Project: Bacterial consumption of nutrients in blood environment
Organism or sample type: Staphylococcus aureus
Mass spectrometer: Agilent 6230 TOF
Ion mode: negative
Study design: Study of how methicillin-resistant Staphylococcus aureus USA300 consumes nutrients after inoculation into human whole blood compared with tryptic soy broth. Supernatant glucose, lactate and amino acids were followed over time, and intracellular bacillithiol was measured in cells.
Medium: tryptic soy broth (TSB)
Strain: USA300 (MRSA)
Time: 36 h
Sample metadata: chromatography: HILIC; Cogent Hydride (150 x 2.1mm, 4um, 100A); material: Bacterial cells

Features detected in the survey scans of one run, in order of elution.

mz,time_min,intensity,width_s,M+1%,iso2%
298.120,1.10,4.6e4,5,-,-
577.120,1.10,2.7e4,4,-,-
93.034,1.10,2.5e4,5,-,-
199.015,1.10,1.0e4,5,-,-
188.034,1.11,5.1e4,3,-,-
288.105,1.11,4.4e4,10,-,-
151.038,1.11,4.4e4,6,-,-
335.136,1.11,3.6e4,4,-,-
637.143,1.11,2.9e4,4,-,-
321.120,1.11,2.6e4,5,-,-
140.931,1.11,1.4e4,31,-,-
189.073,1.13,4.4e4,7,-,-
157.012,1.13,4.1e4,6,-,-
157.046,1.13,3.9e4,4,-,-
186.074,1.13,2.5e4,4,-,-
223.014,1.13,2.1e4,6,-,-
180.023,1.13,1.8e4,3,-,-
365.205,1.13,1.5e4,4,-,-
387.142,1.15,5.3e4,3,-,-
464.163,1.15,2.5e4,4,-,-
428.195,1.15,2.2e4,4,-,-
271.994,1.15,2.1e4,9,-,-
311.003,1.15,2.1e4,7,-,-
486.199,1.15,1.7e4,4,-,-
164.035,1.15,1.3e4,4,-,-
406.164,1.15,9.6e3,6,-,-
453.141,1.15,9.4e3,6,-,-
1056.934,1.15,9.4e3,7,-,-
291.059,1.15,8.7e3,5,-,-
534.196,1.15,8.6e3,5,-,-
1021.578,1.15,7.5e3,14,-,-
519.178,1.15,7.4e3,5,-,-
456.180,1.16,4.2e4,6,-,-
210.995,1.16,3.2e4,8,-,-
142.992,1.16,3.1e4,5,-,-
653.230,1.16,2.9e4,4,-,-
491.154,1.16,2.9e4,4,-,-
182.997,1.16,2.6e4,9,-,-
213.008,1.16,2.2e4,6,-,-
575.205,1.16,2.0e4,6,-,-
311.078,1.16,2.0e4,6,-,-
261.034,1.16,1.9e4,5,-,-
582.190,1.16,1.8e4,5,-,-
101.024,1.16,1.8e4,7,-,-
338.090,1.16,1.7e4,6,-,-
525.150,1.16,1.6e4,4,-,-
552.197,1.16,1.4e4,5,-,-
404.139,1.16,1.3e4,7,-,-
327.079,1.16,1.3e4,5,-,-
513.158,1.16,1.2e4,5,-,-
613.190,1.16,1.2e4,6,-,-
433.142,1.16,1.1e4,8,-,-
254.987,1.16,1.1e4,5,-,-
137.967,1.16,9.3e3,12,-,-
460.172,1.16,9.1e3,8,-,-
526.164,1.16,8.1e3,6,-,-
239.982,1.18,5.2e4,16,-,-
307.121,1.18,4.8e4,3,-,-
180.981,1.18,4.8e4,10,-,-
403.141,1.18,4.0e4,6,-,-
1024.005,1.18,3.7e4,4,-,-
209.018,1.18,3.6e4,4,-,-
304.100,1.18,3.6e4,4,-,-
617.230,1.18,3.4e4,5,42,-
206.079,1.18,3.3e4,4,-,-
251.040,1.18,3.0e4,4,-,-
333.122,1.18,2.2e4,6,-,-
474.188,1.18,2.0e4,7,-,-
197.013,1.18,1.9e4,7,-,-
444.171,1.18,1.9e4,7,-,-
431.144,1.18,1.5e4,7,-,-
179.032,1.18,1.5e4,5,-,-
114.933,1.18,9.5e3,15,-,-
475.159,1.18,7.4e3,7,-,-
158.080,1.20,4.4e4,4,-,-
73.029,1.20,4.3e4,4,-,-
324.078,1.20,2.4e4,3,-,-
196.052,1.20,1.5e4,6,-,-
619.038,1.21,1.9e4,6,-,-
547.174,1.21,1.7e4,6,-,-
361.120,1.21,1.7e4,8,-,-
57.034,1.21,1.5e4,9,-,-
722.290,1.23,5.1e4,4,-,-
345.963,1.23,2.1e4,8,-,-
130.997,1.23,1.6e4,9,-,-
613.175,1.23,6.2e3,16,-,-
630.142,1.25,4.2e4,8,28,-
855.255,1.25,2.5e4,5,42,-
672.237,1.26,4.7e4,4,33,-
207.006,1.26,3.8e4,5,-,-
350.095,1.26,3.8e4,7,-,-
148.029,1.26,2.6e4,9,-,-
375.139,1.26,2.4e4,13,-,-
352.106,1.26,2.2e4,4,-,-
142.049,1.26,2.1e4,6,-,-
648.242,1.26,1.7e4,9,-,-
860.311,1.26,1.2e4,13,52,-
408.138,1.26,1.2e4,10,-,-
582.167,1.26,9.3e3,5,-,-
1010.026,1.26,8.9e3,7,-,-
533.197,1.26,8.7e3,7,-,-
661.256,1.26,8.6e3,6,-,-
492.172,1.26,7.3e3,10,-,-
543.200,1.26,7.1e3,6,-,-
1108.044,1.28,3.9e4,8,26,-
140.998,1.28,3.6e4,5,-,-
215.013,1.28,2.9e4,6,-,-
203.019,1.28,2.7e4,4,-,-
205.038,1.28,2.6e4,5,-,-
325.110,1.28,2.6e4,5,-,-
138.860,1.28,2.1e4,5,-,-
768.339,1.28,2.0e4,9,-,-
149.996,1.28,1.9e4,5,-,-
340.075,1.28,1.8e4,6,-,-
369.050,1.28,1.7e4,11,-,-
169.832,1.28,1.7e4,7,-,-
201.800,1.28,1.4e4,4,-,-
1053.871,1.28,1.3e4,4,-,-
609.170,1.28,1.2e4,7,-,-
160.841,1.28,1.1e4,6,-,-
664.259,1.28,9.5e3,10,-,-
1107.047,1.28,9.0e3,5,-,-
959.983,1.28,8.9e3,31,-,-
882.294,1.28,6.8e3,8,-,-
169.023,1.30,5.1e4,6,-,-
105.018,1.30,4.7e4,11,-,-
237.093,1.30,3.8e4,5,-,-
75.008,1.30,3.0e4,8,-,-
201.055,1.30,2.9e4,5,-,-
261.059,1.30,2.7e4,5,-,-
253.089,1.30,1.9e4,5,-,-
308.130,1.30,1.7e4,6,-,-
691.231,1.30,1.6e4,6,44,-
635.205,1.30,1.6e4,10,46,-
322.138,1.30,1.5e4,5,-,-
294.113,1.30,1.2e4,6,-,-
167.835,1.30,1.2e4,4,-,-
331.143,1.30,7.6e3,7,-,-
143.034,1.30,6.9e3,5,-,-
400.091,1.30,6.4e3,8,-,-
250.087,1.30,6.1e3,5,-,-
189.047,1.31,4.9e4,7,-,-
243.968,1.31,4.4e4,9,-,-
347.079,1.31,3.6e4,6,-,-
231.064,1.31,2.5e4,7,-,-
168.023,1.31,2.4e4,8,-,-
548.176,1.31,1.2e4,10,-,-
657.192,1.31,1.1e4,6,-,-
916.342,1.31,1.0e4,8,62,-
88.039,1.31,9.5e3,14,-,-
562.190,1.31,8.5e3,10,-,-
206.060,1.31,8.2e3,12,-,-
163.024,1.33,3.9e4,13,-,-
244.084,1.33,3.6e4,6,-,-
619.212,1.33,2.1e4,8,43,-
365.061,1.33,1.9e4,4,-,-
802.310,1.33,7.5e3,11,-,-
633.241,1.33,6.9e3,11,-,-
706.266,1.33,6.0e3,7,-,-
289.100,1.35,2.9e4,9,-,-
349.095,1.35,1.7e4,6,-,-
246.991,1.35,1.4e4,6,-,-
401.063,1.35,1.2e4,10,-,-
327.085,1.35,1.2e4,9,-,-
651.189,1.35,9.6e3,8,-,-
773.282,1.35,9.3e3,14,-,-
405.141,1.35,9.0e3,5,-,-
116.925,1.35,7.5e3,5,-,-
410.138,1.35,7.4e3,8,-,-
158.034,1.35,6.2e3,7,-,-
787.298,1.35,6.2e3,8,-,-
603.231,1.35,5.9e3,9,-,-
735.274,1.35,5.9e3,7,-,-
434.137,1.36,2.9e4,20,-,-
715.278,1.36,2.1e4,17,36,-
306.080,1.36,1.9e4,6,-,-
280.097,1.36,1.6e4,4,-,-
427.174,1.36,1.6e4,8,-,-
734.282,1.36,8.5e3,15,-,-
844.318,1.36,7.4e3,7,-,-
221.036,1.36,6.7e3,8,-,-
598.186,1.36,6.7e3,5,-,-
344.107,1.36,6.6e3,4,-,-
428.136,1.36,6.4e3,5,-,-
320.084,1.36,6.3e3,8,-,-
278.098,1.38,3.1e4,9,-,-
463.163,1.38,2.1e4,16,-,-
461.184,1.38,1.7e4,10,-,-
501.194,1.38,1.5e4,9,-,-
531.196,1.38,1.1e4,11,51,-
149.008,1.38,1.1e4,8,-,-
371.072,1.38,1.1e4,9,-,-
515.230,1.38,1.0e4,4,-,-
602.231,1.38,8.0e3,6,-,-
774.329,1.40,4.9e4,12,-,-
588.198,1.40,2.9e4,10,-,-
392.126,1.40,2.5e4,11,-,-
394.122,1.40,1.3e4,11,-,-
519.168,1.40,1.3e4,4,-,-
525.164,1.40,1.1e4,8,-,-
